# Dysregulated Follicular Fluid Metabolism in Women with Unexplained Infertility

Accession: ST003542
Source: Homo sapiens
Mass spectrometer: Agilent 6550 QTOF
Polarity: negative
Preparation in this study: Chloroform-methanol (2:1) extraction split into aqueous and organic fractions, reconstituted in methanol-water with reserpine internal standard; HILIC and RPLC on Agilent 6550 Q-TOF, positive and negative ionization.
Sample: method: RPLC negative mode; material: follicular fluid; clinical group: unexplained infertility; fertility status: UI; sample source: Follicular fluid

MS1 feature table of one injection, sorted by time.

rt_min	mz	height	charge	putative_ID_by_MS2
10.98	857.5201	7.3e4	1
10.98	833.5199	4.6e4	1
10.98	749.5367	4.4e4	-
10.98	769.5189	3.8e4	1
10.98	842.6263	1.4e4	1
10.98	716.5222	6.3e3	-
10.98	727.5220	5.7e3	-
11.03	816.5339	3.0e5	1
11.03	844.6434	9.0e4	-
11.03	840.5331	8.0e4	1
11.03	766.5410	5.7e4	1
11.03	742.5401	5.7e4	1
11.03	818.6251	5.2e4	-
11.03	750.5426	3.9e4	1
11.03	859.5331	3.7e4	1
11.03	721.5169	2.7e4	-
11.03	883.5347	2.6e4	1	C47H81O13P [M-H]-
11.03	774.5432	1.1e4	1
11.03	726.5406	9.7e3	-
11.03	862.6497	8.9e3	1
11.03	653.4896	8.0e3	1
11.03	753.5303	7.7e3	1
11.03	881.5192	7.2e3	1
11.03	654.5575	6.7e3	-
11.03	860.6354	5.6e3	-
11.03	700.5251	4.6e3	-
11.11	792.5343	4.9e5	1
11.11	818.5430	2.1e5	1
11.11	802.5599	9.9e4	1	C43H81NO10P-
11.11	826.5603	4.6e4	1
11.11	835.5345	3.4e4	1
11.11	729.5226	2.3e4	1
11.11	765.5634	2.0e4	-
11.11	627.5598	1.9e4	1
11.11	850.5577	1.3e4	1
11.11	680.5743	1.3e4	1
11.11	655.5043	9.2e3	-
11.11	629.4904	8.8e3	-
11.11	833.6385	5.5e3	-
11.11	705.5183	5.3e3	1
11.11	700.6001	4.8e3	1
11.11	542.5057	4.6e3	-
11.17	861.5512	1.2e5	1
11.17	842.5427	7.8e4	1
11.17	846.6499	6.1e4	-
11.17	828.5720	4.2e4	1
11.17	683.5928	2.1e4	-
11.17	800.5382	1.3e4	1
11.17	776.5442	1.3e4	1
11.17	852.5701	1.0e4	1
11.17	685.5983	9.0e3	-
11.17	866.5472	4.2e3	1
11.17	769.6213	4.2e3	-
11.17	657.5105	3.8e3	-
11.25	885.5526	5.0e5	1
11.25	804.5709	3.8e4	1
11.25	744.5513	1.7e4	-
11.25	778.5541	1.1e4	1
11.25	909.5498	1.1e4	1
11.25	570.5369	5.2e3	-
11.25	838.5848	5.0e3	-
11.31	844.5627	1.3e5	1
11.31	830.5872	4.2e4	1
11.31	868.5619	1.8e4	1
11.31	854.5882	1.8e4	1
11.31	770.5664	1.5e4	-	PE 38:2, C43H82NO8P [M-H]-
11.31	911.5619	1.2e4	1
11.31	791.5825	1.1e4	-
11.31	780.5640	6.8e3	1
11.41	820.5625	2.3e5	1
11.41	846.5727	7.5e4	-
11.41	870.5718	1.8e4	1
11.41	913.5761	5.6e3	1
11.47	834.7080	2.9e4	1
11.47	856.6037	1.0e4	-
11.47	872.5817	8.6e3	-
11.47	855.6538	8.4e3	1
11.47	810.7031	6.5e3	1
11.47	796.6389	4.5e3	-
11.54	819.6126	3.8e4	-
11.54	836.7179	2.3e4	1
11.54	838.7313	1.2e4	1
11.54	858.6108	4.2e3	-
11.54	812.7138	3.9e3	-
11.59	845.6300	8.8e4	1
11.59	410.2206	6.6e3	-
11.63	942.8037	1.1e4	1
11.63	833.6276	1.0e4	-
11.63	918.8016	9.4e3	1
11.63	857.6726	8.9e3	-
11.67	944.8190	3.3e4	1
11.67	920.8139	1.1e4	1
11.67	968.8187	5.5e3	-
11.67	970.8267	3.9e3	-
11.75	822.6261	1.4e4	-
11.75	838.9425	3.8e3	-
11.87	888.9397	4.2e3	-
11.87	858.6726	4.0e3	-
11.89	847.6464	1.8e5	1
11.89	797.6522	1.1e4	1
11.89	823.6273	1.0e4	-
11.89	960.7417	5.7e3	1
11.94	986.7571	6.6e3	1
11.94	988.9315	4.3e3	-
11.98	988.7724	8.0e3	-
11.98	938.9353	3.9e3	-
11.98	298.9924	3.6e3	-
12.05	989.7762	4.9e3	1
12.16	912.6577	5.0e3	1
12.22	849.6520	7.9e4	1
12.22	835.6411	1.1e4	1
12.22	861.6595	4.7e3	-
12.37	905.6042	1.4e4	1
12.37	298.9933	4.5e3	-
12.49	907.6095	1.4e4	1
12.49	649.0138	4.2e3	-
12.56	629.0138	4.8e3	-
12.56	693.0167	4.4e3	-
12.56	683.0162	4.4e3	-
12.59	601.5273	9.0e3	-
12.59	503.0044	4.8e3	-
12.59	585.0095	4.6e3	-
12.59	542.8466	4.5e3	-
12.59	719.0165	4.5e3	-
12.59	635.0134	4.3e3	-
12.59	544.8439	3.8e3	-
12.63	792.5317	1.2e4	1
12.63	816.5318	6.1e3	1
12.63	965.5659	6.0e3	1
12.63	296.9973	5.5e3	-
12.63	537.0081	5.0e3	-
12.63	555.0076	4.9e3	-
12.63	963.5610	4.7e3	1
12.63	541.0060	4.5e3	-
12.63	222.9977	4.4e3	-
12.63	737.5355	4.4e3	1
12.63	677.0158	4.2e3	-
12.63	723.0174	4.1e3	-
12.63	743.0190	3.9e3	-
12.63	761.0201	3.9e3	-
12.68	571.4976	2.6e4	-
12.68	573.4958	9.7e3	1
12.68	264.9921	7.5e3	-
12.68	340.9955	6.8e3	-
12.68	457.0026	6.0e3	-
12.68	818.5406	5.7e3	1
12.68	513.0063	5.5e3	-
12.68	320.9953	5.1e3	-
12.68	511.0050	5.1e3	-
12.68	545.0083	5.0e3	-
12.68	557.0083	4.8e3	-
12.68	589.0101	4.7e3	-
12.68	543.0072	4.7e3	-
12.68	577.0112	4.5e3	-
12.68	623.0110	4.5e3	-
12.68	822.5682	4.4e3	-
12.68	559.0089	4.4e3	-
12.68	611.0123	4.4e3	-
12.68	653.0145	4.3e3	-
12.68	641.0128	4.3e3	-
12.68	729.0186	4.3e3	-
12.68	844.5604	4.2e3	-
12.68	691.0169	4.0e3	-
12.68	757.0195	3.9e3	-
12.68	707.0173	3.9e3	-
12.68	699.0159	3.9e3	-
12.74	505.0037	5.5e3	-
12.74	483.0058	5.3e3	-
12.74	647.0151	4.8e3	-
12.74	643.0134	4.7e3	-
12.74	639.0120	4.4e3	-
12.74	561.0092	4.4e3	-
12.74	633.0143	4.3e3	-
12.74	663.0138	4.2e3	-
12.74	713.0164	4.2e3	-
12.74	671.0136	4.1e3	-
12.74	739.0175	3.9e3	-
12.74	769.0190	3.9e3	-
12.79	473.0023	6.2e3	-
12.79	433.0035	6.2e3	-
12.79	651.0158	4.9e3	-
12.79	609.0127	4.7e3	-
12.79	262.9935	4.6e3	-
12.79	657.0139	4.4e3	-
12.79	599.0099	4.4e3	-
12.79	595.0095	4.3e3	-
12.79	631.0098	4.3e3	-
12.79	779.0216	3.8e3	-
12.82	330.9939	6.1e3	-
12.82	525.0054	5.1e3	-
12.82	617.0113	4.7e3	-
12.82	673.0150	4.1e3	-
12.82	711.0175	4.0e3	-
12.82	775.0203	3.7e3	-
12.87	290.9947	5.4e3	-
12.87	208.9848	3.8e3	-
12.92	282.9881	6.7e3	-
12.92	230.9869	6.1e3	-
12.92	487.0064	5.1e3	-
12.92	665.0165	4.3e3	-
